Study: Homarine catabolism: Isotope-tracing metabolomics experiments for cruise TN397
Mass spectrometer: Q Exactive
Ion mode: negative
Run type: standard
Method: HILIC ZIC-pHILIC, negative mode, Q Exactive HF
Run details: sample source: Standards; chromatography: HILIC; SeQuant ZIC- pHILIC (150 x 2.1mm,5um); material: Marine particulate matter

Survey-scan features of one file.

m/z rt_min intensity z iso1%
119.0480 22.73 3.8e4 - -
90.0087 22.74 5.0e5 - -
137.0460 22.74 1.4e5 - -
246.1000 22.74 5.4e4 - -
225.0892 22.74 5.3e4 - -
124.0395 22.74 4.9e4 - -
178.0732 22.74 4.5e4 - -
130.0402 22.76 4.9e5 - -
118.0401 22.76 4.8e5 - -
121.0510 22.76 4.7e5 - -
123.0554 22.76 4.7e5 - -
162.0667 22.76 3.4e5 - -
112.0394 22.76 1.4e5 - -
188.0574 22.76 1.0e5 - -
228.0891 22.76 8.3e4 - -
82.9599 22.76 5.2e4 - -
189.0415 22.76 4.1e4 - -
119.0241 22.78 2.8e5 - -
139.0617 22.78 4.8e4 - -
226.0736 22.78 4.5e4 - -
192.0775 22.78 4.3e4 - -
194.0568 22.78 4.2e4 - -
201.0780 22.79 1.2e5 - -
158.0717 22.79 6.2e4 - -
214.0805 22.79 6.0e4 - -
199.0735 22.79 5.0e4 - -
69.0163 22.81 6.5e4 - -
255.1001 22.81 4.6e4 - -
192.0887 22.81 4.5e4 - -
111.0384 22.81 4.2e4 - -
144.0195 22.81 4.1e4 - -
185.0464 22.82 7.4e4 - -
143.0454 22.84 5.3e4 - -
191.9753 22.85 1.0e5 - -
227.1043 22.90 5.1e4 - -
170.0565 22.90 4.1e4 - -
94.0036 22.92 1.8e5 - -
127.0140 22.92 7.0e4 - -
164.0653 22.92 5.5e4 - -
174.0416 22.92 5.2e4 - -
